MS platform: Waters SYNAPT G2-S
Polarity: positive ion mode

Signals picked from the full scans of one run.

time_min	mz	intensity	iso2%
24.23	195.1205	3.9e2	-
24.29	327.3833	7.7e2	-
24.29	516.5391	6.6e2	-
24.29	315.1769	5.1e2	-
24.29	429.2967	5.0e2	-
24.29	179.1509	4.1e2	-
24.29	239.1490	4.1e2	-
24.29	352.8894	3.9e2	-
24.37	752.2251	1.1e3	-
24.37	788.6092	9.4e2	-
24.37	392.9052	6.1e2	-
24.37	786.5835	5.8e2	-
24.37	389.2525	5.8e2	-
24.37	193.1698	5.0e2	-
24.37	407.3352	4.1e2	-
24.37	225.1601	3.9e2	-
24.37	723.4594	3.7e2	-
24.49	731.1247	1.3e3	-
24.49	815.6336	1.1e3	-
24.49	800.6144	4.6e2	-
24.57	415.2786	4.3e2	-
24.57	287.1261	3.7e2	-
24.63	272.1955	4.9e2	-
